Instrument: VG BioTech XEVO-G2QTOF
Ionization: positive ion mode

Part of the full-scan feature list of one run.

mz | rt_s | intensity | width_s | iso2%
249.150 | 660 | 4.5e2 | 2 | -
383.213 | 660 | 4.4e2 | 1 | -
85.078 | 660 | 3.9e2 | 1 | -
155.106 | 660 | 3.8e2 | 2 | -
614.411 | 660 | 3.2e2 | 1 | -
288.168 | 660 | 8.9e2 | 4 | -
289.177 | 660 | 4.2e2 | 1 | -
341.215 | 660 | 3.5e2 | 1 | -
305.176 | 661 | 8.7e2 | 1 | -
383.263 | 661 | 4.8e2 | 1 | -
436.291 | 661 | 3.7e2 | 2 | -
557.093 | 661 | 7.1e2 | 1 | -
511.440 | 661 | 5.8e2 | 1 | -
661.399 | 661 | 5.4e2 | 1 | -
423.389 | 661 | 5.6e2 | 4 | -
537.158 | 661 | 4.1e2 | 1 | -
723.454 | 661 | 4.0e2 | 1 | -
195.124 | 661 | 3.8e2 | 2 | -
299.205 | 661 | 3.3e2 | 1 | -
245.224 | 661 | 3.1e2 | 1 | -
263.234 | 661 | 8.3e2 | 2 | -
371.254 | 661 | 7.0e2 | 2 | -
383.250 | 661 | 5.2e2 | 1 | -
245.231 | 661 | 3.9e2 | 1 | -
635.417 | 661 | 8.9e2 | 3 | -
263.239 | 661 | 7.3e2 | 2 | -
186.099 | 661 | 6.5e2 | 2 | -
337.272 | 661 | 3.5e2 | 1 | -
196.070 | 661 | 3.6e2 | 2 | -
415.277 | 661 | 8.2e2 | 1 | -
526.439 | 661 | 6.4e2 | 0 | -
167.110 | 661 | 5.3e2 | 1 | -
338.342 | 661 | 3.6e2 | 1 | -
558.098 | 661 | 3.4e2 | 3 | -
267.267 | 661 | 6.9e2 | 1 | -
548.364 | 661 | 3.4e2 | 1 | -
431.296 | 662 | 4.9e2 | 2 | -
570.447 | 662 | 4.8e2 | 1 | -
559.096 | 662 | 3.9e2 | 1 | -
655.271 | 662 | 3.5e2 | 1 | -
642.525 | 662 | 3.2e2 | 1 | -
591.405 | 662 | 3.1e2 | 1 | -
195.120 | 662 | 4.4e2 | 1 | -
379.262 | 662 | 7.7e2 | 2 | -
85.077 | 662 | 6.2e2 | 1 | -
196.062 | 662 | 6.1e2 | 1 | -
379.277 | 662 | 6.1e2 | 1 | -
261.178 | 662 | 5.1e2 | 1 | -
171.149 | 662 | 4.2e2 | 4 | -
438.375 | 662 | 3.8e2 | 1 | -
408.301 | 662 | 9.4e2 | 1 | -
445.307 | 662 | 5.0e2 | 1 | -
149.931 | 662 | 8.0e2 | 10 | -
614.492 | 662 | 6.4e2 | 1 | -
392.278 | 662 | 5.8e2 | 1 | -
146.981 | 662 | 5.2e2 | 5 | -
431.288 | 662 | 4.9e2 | 1 | -
548.367 | 662 | 4.5e2 | 1 | -
462.318 | 662 | 3.7e2 | 1 | -
203.107 | 662 | 7.0e2 | 4 | -
448.311 | 662 | 4.5e2 | 1 | -
267.271 | 663 | 4.6e2 | 1 | -
448.300 | 663 | 4.4e2 | 1 | -
489.388 | 663 | 3.3e2 | 1 | -
536.164 | 663 | 7.8e2 | 4 | 39
554.461 | 663 | 7.5e2 | 1 | -
157.102 | 663 | 6.2e2 | 2 | -
299.204 | 663 | 4.8e2 | 0 | -
592.392 | 663 | 4.2e2 | 4 | -
305.176 | 663 | 6.7e2 | 2 | -
305.171 | 663 | 6.0e2 | 1 | -
130.074 | 663 | 5.4e2 | 2 | -
504.335 | 663 | 5.0e2 | 1 | -
282.277 | 663 | 3.7e2 | 1 | -
557.112 | 663 | 3.6e2 | 1 | -
614.483 | 663 | 3.4e2 | 1 | -
526.432 | 663 | 9.0e2 | 3 | -
423.388 | 663 | 5.5e2 | 2 | -
299.200 | 663 | 4.7e2 | 1 | -
267.266 | 663 | 6.8e2 | 1 | -
482.397 | 663 | 6.1e2 | 2 | -
591.400 | 663 | 5.4e2 | 1 | -
504.344 | 663 | 4.5e2 | 1 | -
460.311 | 663 | 4.3e2 | 1 | -
289.178 | 663 | 3.9e2 | 3 | -
341.211 | 663 | 3.8e2 | 3 | -
451.283 | 663 | 3.3e2 | 2 | -
617.424 | 663 | 9.2e2 | 1 | -
557.096 | 663 | 8.6e2 | 4 | -
554.469 | 663 | 6.0e2 | 2 | -
600.413 | 664 | 7.1e2 | 1 | -
315.194 | 664 | 7.0e2 | 2 | -
511.439 | 664 | 5.9e2 | 1 | -
443.337 | 664 | 4.1e2 | 2 | -
617.402 | 664 | 3.8e2 | 1 | -
662.413 | 664 | 3.2e2 | 1 | -
465.369 | 664 | 3.2e2 | 1 | -
465.387 | 664 | 4.4e2 | 1 | -
631.405 | 664 | 3.9e2 | 1 | -
537.159 | 664 | 3.3e2 | 1 | -
